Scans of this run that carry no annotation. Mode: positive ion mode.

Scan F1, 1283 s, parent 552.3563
weak [0-20%] | 517.336 517.840 550.629
strong [20-100%] | 552.356

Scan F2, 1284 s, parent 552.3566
weak [0-20%] | 337.311 517.337 549.852 550.353 550.628
strong [20-100%] | 552.355

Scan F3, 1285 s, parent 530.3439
strong [20-100%] | 530.342

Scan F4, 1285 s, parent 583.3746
weak [0-20%] | 242.926 311.296 552.354 552.855
strong [20-100%] | 583.373

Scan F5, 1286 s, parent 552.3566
weak [0-20%] | 337.311 549.852 550.627
strong [20-100%] | 552.355

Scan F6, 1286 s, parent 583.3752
weak [0-20%] | 311.295 552.355 552.859
strong [20-100%] | 583.374

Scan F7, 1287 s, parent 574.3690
weak [0-20%] | 571.866
strong [20-100%] | 574.369

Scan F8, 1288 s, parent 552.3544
weak [0-20%] | 337.311 549.850 550.628
strong [20-100%] | 552.356

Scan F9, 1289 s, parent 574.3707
weak [0-20%] | 337.311
strong [20-100%] | 574.370

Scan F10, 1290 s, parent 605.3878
weak [0-20%] | 311.296 574.371 574.871
strong [20-100%] | 605.389

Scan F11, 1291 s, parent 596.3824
weak [0-20%] | 256.964
strong [20-100%] | 596.382

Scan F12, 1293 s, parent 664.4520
weak [0-20%] | 131.049 662.429 662.931
strong [20-100%] | 664.454

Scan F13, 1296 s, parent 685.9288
weak [0-20%] | 683.439
strong [20-100%] | 685.931

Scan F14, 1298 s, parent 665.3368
strong [20-100%] | 662.924 663.435 665.335

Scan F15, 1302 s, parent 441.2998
weak [0-20%] | 315.157
strong [20-100%] | 441.298

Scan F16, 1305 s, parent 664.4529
weak [0-20%] | 256.963 662.428 662.928
strong [20-100%] | 664.454

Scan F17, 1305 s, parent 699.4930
weak [0-20%] | 90.977 226.951 309.279 360.324 362.926 635.449 697.458
strong [20-100%] | 634.444 699.501

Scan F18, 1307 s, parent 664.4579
weak [0-20%] | 662.427 662.928
strong [20-100%] | 664.454

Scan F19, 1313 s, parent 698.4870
weak [0-20%] | 164.008 309.279 696.460
strong [20-100%] | 634.445 698.485

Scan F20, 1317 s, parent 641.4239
weak [0-20%] | 640.415 640.918
strong [20-100%] | 641.424

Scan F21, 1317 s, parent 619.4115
weak [0-20%] | 618.401 618.906
strong [20-100%] | 619.412

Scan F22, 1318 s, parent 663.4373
weak [0-20%] | 396.216 457.365 661.465
strong [20-100%] | 663.438

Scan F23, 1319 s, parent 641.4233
weak [0-20%] | 624.462
strong [20-100%] | 641.423

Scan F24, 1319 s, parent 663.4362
weak [0-20%] | 256.963 396.216 457.365 458.367 661.458
strong [20-100%] | 663.437

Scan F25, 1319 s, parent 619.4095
weak [0-20%] | 618.404 618.905
strong [20-100%] | 619.411

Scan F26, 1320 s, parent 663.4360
weak [0-20%] | 256.963 396.215 457.363 661.458
strong [20-100%] | 663.437

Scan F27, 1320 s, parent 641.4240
weak [0-20%] | 640.918
strong [20-100%] | 640.415 641.423

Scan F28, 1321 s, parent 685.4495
weak [0-20%] | 684.441 684.942
strong [20-100%] | 685.450

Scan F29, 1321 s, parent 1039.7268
weak [0-20%] | 90.977 634.445 1037.709
strong [20-100%] | 1039.725

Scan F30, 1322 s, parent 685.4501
weak [0-20%] | 309.279 619.411
strong [20-100%] | 685.449

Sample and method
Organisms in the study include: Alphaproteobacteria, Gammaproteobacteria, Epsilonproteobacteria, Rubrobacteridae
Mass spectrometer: maXis
Preparation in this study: Cultures (100 mL, mostly ASW/HD 1:10) grown 3-5 days; biomass extracted with acetone, reconstituted in acetonitrile; UPLC C18 column, positive ESI, Bruker maXis HD QToF, data-dependent MS/MS.
Sample: method: C18 reversed phase, positive ESI, maXis QToF; material: bacterial cells; extract: acetone extract of biomass
Study: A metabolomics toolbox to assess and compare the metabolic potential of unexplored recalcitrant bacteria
